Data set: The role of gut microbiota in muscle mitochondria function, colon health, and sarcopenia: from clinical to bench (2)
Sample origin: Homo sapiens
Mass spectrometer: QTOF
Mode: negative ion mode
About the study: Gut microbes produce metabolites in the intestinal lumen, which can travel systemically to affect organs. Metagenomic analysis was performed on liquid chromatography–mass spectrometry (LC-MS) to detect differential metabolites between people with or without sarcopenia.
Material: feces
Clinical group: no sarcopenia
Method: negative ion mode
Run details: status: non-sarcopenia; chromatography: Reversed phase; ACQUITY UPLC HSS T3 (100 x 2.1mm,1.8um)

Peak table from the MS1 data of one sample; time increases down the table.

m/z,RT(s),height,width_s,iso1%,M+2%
412.150,154,5.6e2,3,-,-
94.030,154,3.6e2,8,-,-
217.851,155,3.1e2,5,-,-
245.895,155,2.7e2,4,-,-
571.184,155,2.6e2,2,-,-
189.077,156,9.8e2,3,-,-
324.023,156,6.8e2,3,-,-
224.826,156,6.3e2,102,-,-
365.134,156,6.0e2,3,-,-
264.087,156,5.0e2,3,-,-
521.202,156,4.2e2,5,-,-
195.069,156,5.4e2,4,-,-
203.832,156,3.5e2,35,-,-
239.051,157,3.8e2,2,-,-
206.046,157,3.4e2,4,-,-
236.056,157,5.0e2,2,-,-
210.900,157,3.2e2,14,-,-
243.171,158,5.2e2,3,-,-
393.893,158,2.9e2,4,-,-
243.896,159,4.6e2,23,-,-
124.891,159,3.6e2,21,-,-
214.880,159,3.4e2,17,-,-
220.846,160,3.4e2,20,-,-
121.029,160,3.2e2,9,-,-
267.090,160,8.3e2,3,-,-
470.156,161,7.3e2,3,-,-
286.003,161,4.4e2,3,-,-
370.935,161,3.9e2,2,-,-
955.966,161,2.9e2,4,-,-
363.144,162,9.1e2,4,-,-
317.928,162,5.8e2,2,-,-
319.925,162,5.3e2,3,-,-
293.150,162,5.0e2,3,-,-
167.071,162,4.4e2,3,-,-
145.051,163,7.6e2,3,-,-
169.077,163,6.5e2,4,-,-
189.858,163,4.7e2,104,-,-
216.124,163,5.9e2,2,-,-
243.124,163,4.5e2,3,-,-
357.214,164,4.2e2,2,-,-
507.223,164,2.9e2,3,-,-
192.958,164,5.3e2,67,-,-
276.099,164,4.9e2,2,-,-
197.903,164,4.8e2,33,-,-
316.187,165,3.7e2,2,-,-
178.054,165,3.6e2,3,-,-
255.936,165,2.9e2,6,-,-
196.062,165,7.8e2,2,-,-
119.037,165,3.0e2,4,-,-
94.031,166,1.2e3,3,-,-
203.092,166,6.2e2,11,-,-
197.766,166,4.7e2,5,-,-
220.062,166,3.7e2,2,-,-
184.884,166,3.3e2,19,-,-
363.940,166,2.9e2,3,-,-
185.083,166,2.7e2,3,-,-
266.103,166,1.2e3,3,-,-
264.088,166,9.6e2,3,-,-
243.171,167,1.0e3,4,-,-
257.150,167,6.1e2,2,-,-
135.045,167,5.5e2,6,-,-
217.851,167,3.0e2,4,-,-
199.097,167,4.4e2,4,-,-
203.886,167,3.4e2,28,-,-
983.991,167,2.6e2,4,-,-
241.108,168,5.4e2,3,-,-
303.144,168,1.4e3,3,-,-
194.045,168,4.5e2,2,-,-
165.020,169,1.3e3,5,-,-
343.198,169,5.5e2,3,-,-
253.071,169,4.0e2,3,-,-
315.143,169,3.9e2,2,-,-
162.056,169,1.3e3,3,-,-
316.187,169,6.7e2,3,-,-
208.062,169,6.3e2,3,-,-
201.835,169,6.0e2,66,-,-
223.063,169,5.2e2,4,-,-
160.040,169,4.5e2,2,-,-
101.061,170,1.5e3,3,-,-
187.098,170,4.2e2,53,-,-
166.866,170,3.6e2,12,-,-
271.081,170,3.3e2,2,-,-
224.056,170,7.8e2,3,-,-
243.124,171,5.9e2,5,-,-
138.056,171,1.4e3,3,-,-
363.940,171,3.3e2,3,-,-
245.093,172,7.9e2,4,-,-
321.101,172,6.5e2,5,-,-
259.118,172,3.2e2,3,-,-
358.197,172,5.8e2,4,-,-
286.176,172,4.8e2,11,-,-
393.893,172,3.3e2,12,-,-
186.856,172,2.6e2,5,-,-
209.949,173,5.9e2,37,-,-
300.193,173,4.2e2,3,-,-
198.907,173,3.1e2,4,-,-
113.061,173,3.0e2,2,-,-
736.309,173,5.9e2,2,-,-
124.891,173,2.8e2,5,-,-
195.933,174,4.6e2,33,-,-
504.176,174,9.1e2,3,-,-
141.017,174,5.0e2,40,-,-
981.015,175,3.3e2,10,-,-
137.025,175,4.3e2,9,-,-
396.176,176,5.6e2,2,-,-
359.077,176,4.5e2,2,-,-
171.093,176,3.6e2,3,-,-
267.066,176,7.7e2,4,-,-
363.143,176,4.4e2,8,-,-
241.108,176,3.1e2,2,-,-
325.995,177,8.8e2,3,-,-
306.989,177,4.4e2,2,-,-
135.046,177,3.4e2,5,-,-
382.882,177,2.8e2,2,-,-
370.881,177,1.5e3,3,-,-
134.061,177,1.3e3,3,-,-
222.041,177,1.2e3,3,-,-
132.046,177,9.7e2,3,-,-
435.080,177,9.2e2,2,-,-
144.045,177,8.9e2,3,-,-
379.139,177,8.7e2,4,-,-
429.093,177,8.7e2,2,-,-
291.023,177,7.4e2,2,-,-
178.050,177,7.1e2,3,-,-
320.037,177,5.9e2,2,-,-
242.022,177,5.9e2,3,-,-
537.963,177,5.8e2,2,-,-
119.050,177,5.8e2,2,-,-
304.014,177,5.5e2,3,-,-
120.045,177,5.5e2,3,-,-
264.003,177,5.2e2,3,-,-
539.958,177,4.4e2,2,-,-
267.025,177,4.2e2,3,-,-
117.035,177,4.0e2,2,-,-
332.907,177,3.7e2,3,-,-
216.034,177,3.6e2,2,-,-
228.028,177,3.0e2,2,-,-
118.030,178,6.2e2,3,-,-
393.899,178,4.0e2,3,-,-
158.847,178,3.6e2,35,-,-
330.911,178,5.5e2,3,-,-
363.941,178,3.5e2,7,-,-
383.088,178,3.3e2,3,-,-
97.960,178,2.8e2,9,-,-
201.077,179,6.0e2,2,-,-
279.859,179,4.9e2,2,-,-
281.856,179,3.9e2,2,-,-
172.098,180,5.3e2,2,-,-
261.088,180,4.6e2,6,-,-
209.948,180,3.9e2,2,-,-
243.171,180,6.1e2,3,-,-
243.897,180,3.9e2,3,-,-
313.057,180,3.9e2,2,-,-
154.062,181,5.2e2,2,-,-
164.836,181,1.5e3,208,-,-
178.834,181,8.0e2,97,-,-
177.845,181,5.3e2,37,-,-
197.046,181,3.9e2,3,-,-
303.031,182,8.4e2,3,-,-
265.085,182,5.6e2,2,-,-
395.133,182,2.9e2,3,-,-
251.095,182,9.7e2,3,-,-
203.092,182,9.0e2,2,-,-
347.918,182,7.7e2,3,-,-
241.041,182,5.8e2,3,-,-
82.071,182,5.7e2,3,-,-
224.827,182,4.9e2,103,-,-
403.934,182,4.1e2,2,-,-
182.076,183,1.5e3,3,-,-
268.060,183,9.5e2,4,-,-
181.050,183,8.0e2,6,-,-
303.144,183,4.9e2,4,-,-
325.957,183,3.7e2,2,-,-
327.955,183,3.7e2,2,-,-
230.102,183,8.7e2,5,-,-
511.218,183,6.3e2,3,-,-
243.124,184,9.5e2,4,-,-
283.119,184,8.2e2,5,-,-
454.197,184,6.4e2,4,-,-
393.892,184,3.6e2,30,-,-
223.062,184,2.4e2,2,-,-
97.066,184,7.1e2,3,-,-
115.077,184,6.9e2,3,-,-
209.046,184,5.9e2,5,-,-
116.051,184,4.2e2,5,-,-
165.056,185,5.4e2,4,-,-
259.119,185,4.5e2,4,-,-
310.128,185,4.3e2,4,-,-
217.851,185,3.8e2,4,-,-
135.046,185,3.5e2,3,-,-
321.905,185,3.3e2,2,-,-
245.034,185,3.8e2,2,-,-
129.056,186,3.9e2,12,-,-
175.098,186,5.0e2,2,-,-
215.092,186,2.7e2,6,-,-
107.051,187,9.6e2,2,-,-
311.881,187,8.5e2,3,-,-
158.082,187,3.9e2,2,-,-
313.878,187,8.5e2,3,-,-
397.186,187,5.7e2,2,-,-
